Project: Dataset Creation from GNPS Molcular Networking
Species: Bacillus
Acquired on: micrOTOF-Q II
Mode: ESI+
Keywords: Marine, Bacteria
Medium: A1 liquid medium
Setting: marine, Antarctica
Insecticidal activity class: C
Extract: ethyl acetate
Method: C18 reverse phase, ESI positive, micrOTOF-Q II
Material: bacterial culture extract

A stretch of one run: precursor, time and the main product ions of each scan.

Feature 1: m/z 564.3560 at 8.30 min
large (above 20% of base peak) | 523.2250, 356.0679, 547.3281, 541.2304, 374.0778
medium (5-20%) | 562.2006, 524.2380, 329.0816, 397.0941, 538.2133, 548.3076, 522.2263, 543.2164, 539.2104, 474.1924, 265.0970, 510.2182, 517.2208

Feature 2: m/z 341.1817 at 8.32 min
large (above 20% of base peak) | 341.1829, 324.1602, 312.1543, 339.1732, 325.1634
medium (5-20%) | 313.1557, 294.1388, 295.1522, 311.1545, 108.0438, 130.0688, 323.1387, 282.1140, 105.0671, 321.1590, 326.1573, 281.1635, 314.1396

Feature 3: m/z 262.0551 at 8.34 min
large (above 20% of base peak) | 105.0352, 262.0528, 133.0266, 129.0392
medium (5-20%) | 104.0471, 127.0481, 160.0442, 103.0582, 115.0582, 131.0531, 106.0380, 227.0233, 119.0451, 134.0244, 121.0067, 155.0569, 102.0427, 118.0622

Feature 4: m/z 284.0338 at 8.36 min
large (above 20% of base peak) | 267.1161, 284.0378
medium (5-20%) | 268.1151
small (below 5%) | 117.0597, 282.1377, 111.0475, 120.0788, 103.0511, 266.1565, 269.1004, 168.0565, 130.0585, 265.1612, 140.0459, 108.0734, 107.0470, 140.1093, 109.0575

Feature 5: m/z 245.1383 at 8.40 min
large (above 20% of base peak) | 120.0796, 103.0529
medium (5-20%) | 154.0743, 98.0537, 121.0819, 104.0535, 125.0690, 153.0673, 137.0690, 117.0566, 105.0673, 112.0259
small (below 5%) | 91.0515, 115.0555, 130.0658, 132.0697, 131.0539, 106.0662

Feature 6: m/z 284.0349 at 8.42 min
large (above 20% of base peak) | 267.1129, 284.0373
medium (5-20%) | 268.1174, 105.0664
small (below 5%) | 107.0424, 115.0513, 103.0498, 144.0798, 120.0859, 117.0546, 265.1418, 116.0564, 95.0538, 98.0583, 269.1026, 130.0634, 111.0512, 217.1165

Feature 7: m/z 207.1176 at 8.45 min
large (above 20% of base peak) | 130.0647, 103.0530, 114.0551, 148.0761, 106.0656
medium (5-20%) | 104.0523, 118.0646, 120.0737, 94.0603, 117.0576, 93.0507, 131.0682
small (below 5%) | 91.0473, 149.0783, 107.0651, 102.0413, 136.0720, 105.0544

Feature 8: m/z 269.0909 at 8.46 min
large (above 20% of base peak) | 267.1382, 105.0643, 109.0861, 117.0767, 143.0697, 106.0634, 116.0495, 130.1513, 118.0599, 103.0536, 98.0727, 113.1051, 98.9774, 122.0685, 124.0851, 132.0702, 125.0645, 171.2017

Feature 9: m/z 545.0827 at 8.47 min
large (above 20% of base peak) | 284.0373
medium (5-20%) | 287.0837, 285.0486, 283.1279, 286.0363, 267.1170
small (below 5%) | 286.1125, 302.0994, 105.0635, 303.0167, 300.0724, 308.1120, 262.0527, 109.0473, 317.0475, 107.0580, 268.0905, 543.2896

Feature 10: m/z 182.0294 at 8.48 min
large (above 20% of base peak) | 111.0902, 109.0119, 121.0750
medium (5-20%) | 103.0492, 165.0164, 164.0158, 120.0410, 97.0066, 136.0180, 110.0053, 111.9856, 110.0810, 95.0497, 111.0154, 162.0883, 112.1016, 122.0067, 122.9915

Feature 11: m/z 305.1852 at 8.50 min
large (above 20% of base peak) | 144.0837, 117.0643, 303.1534, 115.0627, 143.0690, 263.0797, 102.0480, 119.0767, 116.0473, 106.0593, 132.0765, 290.2148, 112.0656
medium (5-20%) | 123.0773, 105.0700, 287.0829, 120.0787, 251.1265

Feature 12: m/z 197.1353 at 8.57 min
large (above 20% of base peak) | 107.0648, 137.0722, 108.0599, 124.0714, 104.0568, 118.0648, 105.0677, 94.0574, 128.0999, 115.9682, 100.0675, 110.1026, 152.1331, 139.0526, 187.1137, 133.1002, 117.0767
medium (5-20%) | 120.0739

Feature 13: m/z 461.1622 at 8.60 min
large (above 20% of base peak) | 459.1708, 286.1019, 130.0632, 444.2132, 158.0679, 103.0527, 443.1876, 284.1094, 285.1114, 299.0903, 317.1537, 329.1602
medium (5-20%) | 117.0709, 108.0785, 283.1091, 287.1278, 356.1343, 302.1587

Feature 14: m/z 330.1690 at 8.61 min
large (above 20% of base peak) | 330.1689, 144.0784
medium (5-20%) | 146.0674, 312.1165, 328.1660, 311.1426, 143.0666, 124.0775, 103.0526, 145.0776, 294.1075, 314.2215, 269.1105, 141.1141, 119.0482, 279.1114
small (below 5%) | 117.0628, 285.1585

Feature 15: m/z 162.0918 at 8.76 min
large (above 20% of base peak) | 105.0629, 103.0483, 94.0375, 120.0791
medium (5-20%) | 104.9740

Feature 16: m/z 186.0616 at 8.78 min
large (above 20% of base peak) | 126.0368
medium (5-20%) | 112.0210, 99.0230, 113.0290, 127.0400, 97.0071
small (below 5%) | 128.0322, 98.0077, 100.0263

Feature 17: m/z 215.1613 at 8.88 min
large (above 20% of base peak) | 103.0531, 105.0685, 130.0626, 118.0660
medium (5-20%) | 91.0530, 100.0397, 115.0493, 102.0452, 106.0732
small (below 5%) | 158.0638, 109.0730, 157.0764, 107.0694, 111.0867, 146.0774, 117.0641, 156.0698, 104.0572

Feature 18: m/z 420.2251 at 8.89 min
large (above 20% of base peak) | 420.2190
medium (5-20%) | 418.1977, 136.0535, 402.2072
small (below 5%) | 401.1776, 110.0749, 111.0764, 341.1421, 305.1304, 292.0128, 307.0670, 404.1682, 105.0651, 315.1470, 355.2082, 287.1501, 325.1036, 383.2465

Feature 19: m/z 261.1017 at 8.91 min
large (above 20% of base peak) | 105.0669, 132.0782, 117.0565, 115.0547, 128.0586, 91.0495, 259.1010, 102.0433, 111.0362, 110.0626
medium (5-20%) | 103.0530, 130.0773, 101.0375, 118.0623, 134.0447, 160.1325, 116.0518, 141.0629

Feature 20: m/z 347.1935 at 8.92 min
large (above 20% of base peak) | 144.0864, 345.2010, 331.1829, 301.1202, 303.1734, 130.0658, 304.1610, 145.0756, 330.1692, 345.1279, 105.0696, 133.0810, 328.2208, 284.1221, 277.1263, 328.1477, 289.1108, 327.2120

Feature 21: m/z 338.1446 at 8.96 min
large (above 20% of base peak) | 275.1191, 320.1448, 336.1516, 310.1562, 321.1392, 292.1518, 144.0804, 266.0968, 293.1187, 336.2657, 117.0667, 276.1068
medium (5-20%) | 124.0754, 322.1454, 274.1046, 281.1404, 294.1150, 311.1525

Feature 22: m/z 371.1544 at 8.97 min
large (above 20% of base peak) | 371.1584, 327.1313
medium (5-20%) | 305.1313, 369.1957, 353.1456, 308.1490, 354.1540, 328.1365
small (below 5%) | 307.1397, 310.1375, 293.1198, 263.1216, 276.1240, 337.1055, 289.1444, 325.1539, 352.1332, 298.1284

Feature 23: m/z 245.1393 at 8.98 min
large (above 20% of base peak) | 120.0799, 103.0524, 98.0567
medium (5-20%) | 154.0743, 121.0824
small (below 5%) | 104.0569, 91.0507, 153.0665, 125.0690, 137.0730, 99.0604, 105.0663, 112.0264, 131.0509, 126.0705, 97.0409, 102.0433, 118.0623

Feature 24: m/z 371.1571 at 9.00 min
large (above 20% of base peak) | 371.1587, 327.1321
medium (5-20%) | 369.1675, 328.1312
small (below 5%) | 290.1360, 354.1426, 353.1558, 307.1430, 308.1427, 144.0759, 289.1296, 352.1674, 305.1341, 312.1285, 277.1223, 105.0683, 95.0103, 281.0570

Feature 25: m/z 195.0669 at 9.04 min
large (above 20% of base peak) | 106.9958, 124.1114, 94.0595, 121.0673, 106.0443, 108.0620, 107.0634, 137.0524, 137.0956, 93.0565, 95.0577, 113.0501, 142.0489
medium (5-20%) | 109.0048, 99.0774, 123.0426, 122.0079, 140.0471

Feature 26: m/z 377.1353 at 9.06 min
large (above 20% of base peak) | 360.1172, 257.1023, 377.1382, 282.0842
medium (5-20%) | 361.1198, 359.1067, 317.1104, 300.1056, 258.1078, 256.0924, 375.1678, 283.0937
small (below 5%) | 301.0992, 157.0753, 362.1359, 144.0741, 291.1215, 103.0503

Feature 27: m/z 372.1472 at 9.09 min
large (above 20% of base peak) | 372.1475, 290.1427, 277.1310, 289.1346, 307.1488
medium (5-20%) | 305.1336, 370.1569, 355.1885, 354.1406, 353.1503, 115.0487, 282.0976, 308.2058, 275.1130, 144.0795, 312.1039, 274.1457, 293.1241

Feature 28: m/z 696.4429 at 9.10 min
large (above 20% of base peak) | 347.1075, 696.4355, 679.4102, 376.1431, 349.1074
medium (5-20%) | 409.1458, 348.1110, 373.1430, 372.1579, 680.4052, 361.1269, 371.1495, 399.1565, 377.1364, 380.1567, 368.1984, 256.0755, 324.1127

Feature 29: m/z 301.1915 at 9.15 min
large (above 20% of base peak) | 301.1912, 284.1424
medium (5-20%) | 283.1757, 130.0652, 285.1405, 299.1652, 144.0800
small (below 5%) | 282.1367, 264.1069, 286.1529, 115.0555, 105.0603, 117.0610, 131.0804, 265.1158, 141.0587, 267.1113, 118.0550

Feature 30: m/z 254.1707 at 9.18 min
large (above 20% of base peak) | 111.0917, 144.0812, 117.0676, 115.0537
medium (5-20%) | 143.0718, 116.0542, 112.0915, 103.0503, 118.0666, 113.0725, 127.0544, 155.0573
small (below 5%) | 95.0535, 102.0404, 128.0497, 91.0490, 145.0794, 129.0643

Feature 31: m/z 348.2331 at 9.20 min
large (above 20% of base peak) | 330.2271, 333.1589, 346.1617, 130.0617, 314.1589
medium (5-20%) | 315.1480, 304.1813, 280.1244, 331.2207, 136.0623, 297.1416, 285.1308, 269.1037, 278.1364, 292.1426, 108.0396, 305.1648, 123.0721

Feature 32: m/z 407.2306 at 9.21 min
large (above 20% of base peak) | 376.1335, 405.1871, 388.2059, 344.1698, 117.0679, 134.0569, 325.1555, 389.2113
medium (5-20%) | 280.1627, 136.0651, 130.0672, 144.0771, 278.0985, 289.1407, 268.1460, 282.1188, 122.0570, 390.1707

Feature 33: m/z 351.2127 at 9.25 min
large (above 20% of base peak) | 278.1244, 333.1610, 130.0650, 250.1306, 334.1684, 144.0780, 349.1709, 279.1218, 285.1384, 297.1324, 166.0757
medium (5-20%) | 117.0645, 256.1042, 269.1096, 314.1632, 270.1121, 124.0521, 154.0748

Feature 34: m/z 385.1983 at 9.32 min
large (above 20% of base peak) | 383.1923, 367.1746, 356.0674, 369.1568, 368.2021, 144.0725, 136.0756, 107.0500, 340.0505, 379.0843, 341.1772, 262.0965, 106.0643, 366.1103, 323.0497, 296.1205, 111.0350, 370.1834

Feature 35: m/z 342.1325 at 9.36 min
large (above 20% of base peak) | 342.1370
medium (5-20%) | 144.0785, 269.1737, 109.0710, 325.1845, 340.2111, 103.0623, 314.1848, 283.1286, 276.0710, 297.1959, 150.0534, 300.1293, 324.1667
small (below 5%) | 284.1366, 266.0803, 326.0902, 100.0728

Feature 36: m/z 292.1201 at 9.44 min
large (above 20% of base peak) | 101.0564, 115.0590, 121.0466, 144.0768, 290.1526, 91.0514, 103.0500, 264.1630, 102.0583, 274.1228
medium (5-20%) | 130.1068, 117.0701, 137.0551, 275.2984, 116.0728, 123.0800, 262.1613, 278.0866

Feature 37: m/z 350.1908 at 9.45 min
large (above 20% of base peak) | 350.1905, 348.1875
medium (5-20%) | 97.0698, 333.1463, 117.0672, 332.1587, 121.0632, 144.0950, 286.1588, 334.2148, 148.0630, 118.0668, 306.0423, 131.0701, 287.1304, 289.1103, 280.1139, 305.1356

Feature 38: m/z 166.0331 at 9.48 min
large (above 20% of base peak) | 125.0713, 97.0102, 97.0712, 125.0032, 95.0586, 166.0328, 106.0665, 104.0438, 105.0690
medium (5-20%) | 123.9913, 120.0732, 107.0737, 96.0640, 76.0425, 98.0539, 109.0531, 103.0681, 124.0565

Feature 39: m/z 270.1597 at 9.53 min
large (above 20% of base peak) | 117.0651, 115.0554, 270.1631, 127.0891, 144.0841, 103.0511, 109.0744, 116.0578
medium (5-20%) | 130.0631, 110.0835, 118.0736, 268.1093, 91.0514, 168.0629, 111.0784, 113.0342, 143.0824, 92.0545

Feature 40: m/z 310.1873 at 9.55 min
large (above 20% of base peak) | 310.1887, 117.0671
medium (5-20%) | 97.0743, 144.0868, 275.1315, 294.0837, 115.0504, 116.0511, 295.0858, 273.0855, 109.0797
small (below 5%) | 124.1002, 293.1669, 105.0739, 292.1205, 121.0365, 127.0363, 128.0512

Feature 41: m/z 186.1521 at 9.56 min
large (above 20% of base peak) | 113.0949, 126.0370, 112.1052, 115.0605, 91.0553
medium (5-20%) | 109.0448, 111.0704, 112.0182, 118.0819, 89.0348, 106.0360, 118.0400, 103.0462, 129.0676, 104.0469, 142.1215
small (below 5%) | 103.9829, 113.9009

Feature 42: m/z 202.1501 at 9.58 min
large (above 20% of base peak) | 103.0486, 117.0578, 115.0573, 107.0674, 119.0677, 105.0578, 104.0420, 96.0816, 109.0600, 118.0447, 91.0559, 106.0632, 146.0631, 131.0636, 145.1339
medium (5-20%) | 120.0437, 186.0932, 128.0878

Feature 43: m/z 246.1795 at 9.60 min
large (above 20% of base peak) | 112.0764, 98.0927, 108.0797, 158.1218, 114.0906, 140.1055, 109.0896
medium (5-20%) | 122.1018, 107.0738, 124.1012, 110.0617, 103.0514, 202.1476, 99.0919, 101.1047, 113.0750, 115.0885, 94.0592

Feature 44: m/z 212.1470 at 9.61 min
large (above 20% of base peak) | 115.0499, 140.0514, 97.0259
medium (5-20%) | 108.0363, 129.0705, 117.0516, 110.0810, 151.0970, 141.0514, 121.0545, 98.0590, 118.0643, 134.0633, 177.0327, 191.0594, 156.0859, 180.0917, 112.0408

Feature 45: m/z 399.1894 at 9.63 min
large (above 20% of base peak) | 399.1927, 381.1786
medium (5-20%) | 267.1137, 268.1104
small (below 5%) | 265.1118, 379.1738, 382.1744, 397.1606, 105.0618, 337.1313, 122.0521, 286.1214, 284.1068, 144.0761, 380.1715, 303.1574, 383.1729, 293.1018

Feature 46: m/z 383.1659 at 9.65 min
large (above 20% of base peak) | 383.1638
medium (5-20%) | 381.1523, 295.1508, 366.2190, 144.0813, 132.0843, 108.0427, 364.1703, 365.1459
small (below 5%) | 367.1278, 381.3816, 348.1245, 280.1310, 283.1467, 365.2427, 99.0493, 95.0125, 273.0991

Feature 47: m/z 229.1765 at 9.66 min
large (above 20% of base peak) | 117.0617, 144.0775, 115.0562, 143.0751, 128.0523, 130.0651, 103.0535, 169.0852, 126.0394, 155.0748, 131.0654, 212.1450, 156.0844, 121.0858, 102.0476, 170.0921, 118.0800, 142.0715

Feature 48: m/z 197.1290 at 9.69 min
large (above 20% of base peak) | 107.0871, 95.0564, 135.1077, 98.0392, 113.1086, 133.1000, 137.1006, 97.0838, 98.0848, 125.1119, 99.0876, 91.0518, 105.0683, 114.8633, 154.0669, 162.0531, 124.1081, 108.0923

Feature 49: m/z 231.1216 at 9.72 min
large (above 20% of base peak) | 115.0517, 107.0564, 117.0656, 144.0740, 103.0538, 91.0527, 130.0735, 100.0856, 105.0658, 114.0550, 116.0545, 143.0726, 159.0880, 121.0816, 104.0619, 109.0573
medium (5-20%) | 126.0352, 97.0412

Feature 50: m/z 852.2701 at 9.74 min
large (above 20% of base peak) | 660.2192, 347.1321, 642.2213, 852.2798, 404.1615, 659.2411, 359.2138, 329.1458, 347.2256, 457.2127, 283.1212, 387.1959, 342.1679, 371.2850, 551.2020, 546.1916, 289.1234, 336.1405

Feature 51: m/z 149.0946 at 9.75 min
large (above 20% of base peak) | 105.0669, 91.0473
medium (5-20%) | 106.4438, 106.0386, 105.2707, 60.1235, 105.6161, 91.3438, 105.1701

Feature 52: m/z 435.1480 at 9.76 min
large (above 20% of base peak) | 433.2095, 290.0930, 276.1245, 136.0603, 144.0777, 415.2206, 416.2318, 291.0866, 419.1978, 130.0654, 123.0769, 420.1665, 399.1963, 289.1131, 351.1921, 292.1013, 300.0847, 302.1512

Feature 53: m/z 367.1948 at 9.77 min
large (above 20% of base peak) | 367.1905, 365.1951
medium (5-20%) | 117.0644, 347.1744, 143.0746, 349.1070, 302.1781, 253.0923, 277.0909, 334.1695, 305.1431, 121.0742, 183.0790, 94.0881, 170.0588, 154.0647, 267.0677, 279.1227

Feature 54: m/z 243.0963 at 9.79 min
large (above 20% of base peak) | 103.0517, 116.0476, 104.0530
medium (5-20%) | 118.0636, 130.0643, 117.0552, 98.0557, 102.0411, 91.0480, 145.0761, 144.0801
small (below 5%) | 111.0656, 101.1014, 115.0550, 129.0518, 154.1286, 170.0639, 142.0602

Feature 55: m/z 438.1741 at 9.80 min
large (above 20% of base peak) | 276.1260, 436.1988
medium (5-20%) | 421.1769, 306.0812, 314.1012, 145.0847, 299.1161, 402.1558, 409.1715, 258.1221, 259.0467, 308.1103, 111.0687, 310.1667, 344.1791, 168.0365, 393.1806, 101.0733

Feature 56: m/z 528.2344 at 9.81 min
large (above 20% of base peak) | 286.1543, 130.0639
medium (5-20%) | 287.1576, 131.0683, 172.0883, 243.0854
small (below 5%) | 526.2699, 103.0533, 145.0786, 525.2230, 132.0754, 288.1536, 159.0879, 509.2026, 284.1340, 286.9972, 118.0559, 288.2344

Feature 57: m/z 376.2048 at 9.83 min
large (above 20% of base peak) | 376.2001
medium (5-20%) | 105.0684, 109.0776, 104.0605
small (below 5%) | 374.1888, 97.0752, 358.2217, 130.0646, 310.1535, 357.2343, 108.0828, 313.2104, 103.0452, 144.0820, 359.1692, 314.2107, 360.1219, 122.0750

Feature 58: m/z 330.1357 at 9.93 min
large (above 20% of base peak) | 285.1614, 98.0935
medium (5-20%) | 286.1653, 117.0369, 135.0427, 328.1299, 163.0383, 89.0342, 313.1533, 91.0500
small (below 5%) | 145.0304, 311.1772, 311.1029, 99.0912, 103.0521, 268.1078, 288.1694, 107.0598

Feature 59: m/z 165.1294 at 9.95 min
large (above 20% of base peak) | 105.0664, 110.0595, 95.0524, 121.0083, 104.0475, 118.0675, 109.0165, 97.0043, 125.0471, 97.0711, 124.0152, 138.0724, 111.0255, 88.0184
medium (5-20%) | 135.0567, 149.1175

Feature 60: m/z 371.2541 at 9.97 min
large (above 20% of base peak) | 144.0759, 298.1695, 369.1705, 323.1228, 325.1784, 311.1779, 354.1835, 284.1072, 326.2010, 352.1612, 334.0786, 335.1675, 271.1056, 95.0102, 263.1136, 111.0364, 308.1406, 154.0916

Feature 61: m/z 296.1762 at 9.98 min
large (above 20% of base peak) | 296.1755
medium (5-20%) | 117.0665, 144.0804, 115.0516, 110.0613
small (below 5%) | 116.0537, 143.0758, 153.0989, 137.0710, 118.0657, 277.1296, 108.0901, 136.0783, 111.0584, 91.0547, 103.0534, 155.0630, 279.0917

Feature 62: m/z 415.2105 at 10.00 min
large (above 20% of base peak) | 415.2133
medium (5-20%) | 272.1405
small (below 5%) | 144.0816, 97.0730, 273.1393, 117.0621, 96.0647, 109.0736, 95.0544, 397.1620, 413.2003, 124.0927, 130.0641, 143.0785, 148.0412, 98.1012, 289.1490, 115.0520

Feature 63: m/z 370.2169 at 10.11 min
large (above 20% of base peak) | 370.2171, 126.0370
medium (5-20%) | 257.1369, 99.0254, 98.0079, 351.1985, 368.2202, 353.1678, 108.0478, 105.0669, 326.1765, 292.1008, 308.2170, 129.0504, 352.2128, 258.1396, 328.1281, 110.0693

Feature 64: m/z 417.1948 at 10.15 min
large (above 20% of base peak) | 415.2162
medium (5-20%) | 144.0791, 388.1666, 273.1365, 272.1347, 286.1923, 95.0537, 98.0949, 97.0703, 389.1668, 116.0512, 109.0642, 399.1330, 146.0607, 398.2311, 269.0938, 316.1414
small (below 5%) | 145.0800

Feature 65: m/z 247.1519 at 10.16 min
large (above 20% of base peak) | 120.0831, 103.0533, 105.0671, 117.0542
medium (5-20%) | 91.0506, 104.0556, 121.0819, 119.0638, 137.0948, 113.0416, 131.0746, 164.1139, 122.0819, 154.0885, 109.0630, 112.0822
small (below 5%) | 124.0351, 96.0247

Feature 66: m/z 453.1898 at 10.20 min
large (above 20% of base peak) | 264.1167, 451.2222
medium (5-20%) | 265.1250, 308.1417, 417.1456, 433.2080, 110.0846, 434.1515, 435.1927, 288.1051, 383.1650, 437.2026, 275.1167, 309.1500, 382.1470, 225.0701, 277.1542, 397.0950

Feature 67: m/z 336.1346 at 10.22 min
large (above 20% of base peak) | 277.0993
medium (5-20%) | 278.1006, 129.0451, 317.1960, 121.0260, 318.1966, 301.1355
small (below 5%) | 289.0960, 144.0818, 259.0946, 121.0942, 105.0700, 316.1224, 299.1285, 103.0490, 94.0578, 160.0278, 309.1050

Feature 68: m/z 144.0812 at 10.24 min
large (above 20% of base peak) | 112.0180, 113.0290, 114.0374, 98.0031
medium (5-20%) | 111.9459

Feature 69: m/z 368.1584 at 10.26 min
large (above 20% of base peak) | 368.1604, 366.1546
medium (5-20%) | 123.0957, 298.1049, 144.0766, 351.2037, 116.0554, 308.1362, 117.0660, 277.1441, 253.1823, 145.0767, 264.1283, 312.1519, 296.0496, 108.0607, 110.9825, 306.2433

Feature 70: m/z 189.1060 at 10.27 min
large (above 20% of base peak) | 115.0552, 144.0831, 117.0579, 116.0569
medium (5-20%) | 91.0485, 143.0729, 118.0597, 89.0355, 129.0514, 128.0645, 107.0840
small (below 5%) | 105.0440, 131.0682, 145.0819, 126.0845, 155.0680, 64.0277, 97.0100

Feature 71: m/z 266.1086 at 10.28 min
large (above 20% of base peak) | 121.0484, 108.0434, 94.0362, 266.1067, 135.0501
medium (5-20%) | 109.0478, 119.0312, 180.0243, 134.0372, 152.0581, 110.0327, 122.0447, 107.0510, 130.0605, 97.0727, 115.0572, 264.1303
small (below 5%) | 136.0484

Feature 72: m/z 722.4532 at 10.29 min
large (above 20% of base peak) | 722.4504
medium (5-20%) | 704.4474, 460.1984, 368.1625
small (below 5%) | 705.4404, 126.1303, 362.1703, 457.2202, 373.1861, 492.1494, 398.1570, 354.1622, 392.1749, 412.0921, 360.1084, 435.1833, 303.1324, 283.1118

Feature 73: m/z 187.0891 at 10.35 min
large (above 20% of base peak) | 120.0435, 187.0861, 91.0497, 119.0484, 115.0527, 117.0557, 144.0843, 118.0571, 104.0484, 103.0575, 107.0573, 159.0912, 131.0517, 126.0341, 116.0498, 129.0457, 105.0553, 106.0504

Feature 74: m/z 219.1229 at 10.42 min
large (above 20% of base peak) | 115.0555, 91.0480, 105.0697, 144.0718, 117.0602, 103.0544, 123.1183, 102.0448, 143.0723, 95.0819
medium (5-20%) | 127.0667, 147.1173, 121.0999, 146.0755, 145.0762, 104.0271, 96.0512, 116.0573
